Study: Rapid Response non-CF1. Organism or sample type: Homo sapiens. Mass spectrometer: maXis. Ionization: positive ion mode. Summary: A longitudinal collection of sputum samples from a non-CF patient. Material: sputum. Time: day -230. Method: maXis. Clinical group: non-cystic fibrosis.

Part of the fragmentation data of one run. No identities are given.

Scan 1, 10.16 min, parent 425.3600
162.0549: 1225
181.1185: 1407
210.2227: 1005
218.0120: 1042
238.1020: 933
249.1469: 1097
249.2097: 951
256.1262: 1279
299.2558: 969
425.3600: 9999

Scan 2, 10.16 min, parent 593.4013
125.0646: 1839
195.0663: 4433
213.0761: 5141
214.0773: 2075
310.3138: 3230
418.2230: 2358
533.3825: 3466
534.3770: 2311
591.3876: 8940
593.4036: 9999

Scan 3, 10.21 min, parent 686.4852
205.0868: 1687
233.0780: 3359
244.1258: 1824
251.0922: 7797
252.0941: 2066
269.0995: 9999
279.1597: 1763
308.1505: 2812
325.1643: 3298
516.3341: 1671

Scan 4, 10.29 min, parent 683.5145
87.0440: 1875
101.0668: 2600
205.0841: 3225
234.1465: 1996
251.0921: 2641
269.1025: 2379
290.1407: 4877
308.1516: 9999
309.1562: 2076
382.2211: 2036

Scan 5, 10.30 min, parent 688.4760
205.0887: 1451
233.0825: 2968
251.0902: 9999
252.0964: 1651
269.1023: 5351
270.1019: 1918
308.1498: 2064
325.1637: 2276
631.4201: 1850
688.4721: 8720

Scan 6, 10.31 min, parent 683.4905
101.0699: 6059
162.8529: 1847
205.0837: 2168
251.0934: 6723
269.1057: 1970
308.1471: 9999
309.1494: 2856
361.7439: 1946
364.2073: 2413
629.4410: 2463

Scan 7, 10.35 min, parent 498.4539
97.1022: 2054
106.1417: 1255
199.1299: 1418
254.2852: 1817
271.2839: 1236
272.2968: 9999
273.3006: 3491
288.2994: 1472
424.3718: 1291
496.3473: 1327

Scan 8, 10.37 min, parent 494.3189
91.0506: 2442
105.0713: 1366
147.1141: 1449
176.0582: 1428
253.0408: 9999
309.1068: 6894
310.1129: 1366
336.8059: 2319
365.1658: 4389
366.1742: 2361

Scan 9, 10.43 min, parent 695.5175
250.1524: 876
256.1338: 2114
274.1400: 1258
292.1604: 906
302.1375: 1037
320.1504: 9999
321.1525: 1883
376.2135: 1661
394.2231: 997
520.3258: 795

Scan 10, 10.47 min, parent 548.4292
87.0417: 1568
179.0620: 1639
277.1463: 1616
282.2802: 9999
283.0447: 1593
283.2785: 5434
283.3106: 1451
387.6677: 1756
409.3320: 1616
548.4297: 3232

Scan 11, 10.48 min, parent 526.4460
97.0630: 1459
105.0662: 1268
147.0128: 1289
268.2605: 1438
272.2936: 1839
282.2807: 9999
283.2839: 2473
284.2820: 1565
284.8300: 1268
300.2885: 1395

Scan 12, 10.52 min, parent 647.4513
90.9785: 1278
123.0432: 1184
205.8989: 1616
423.2072: 1410
517.3098: 1560
519.4324: 1222
535.3331: 3852
536.3195: 2048
587.6343: 1222
647.4523: 9999
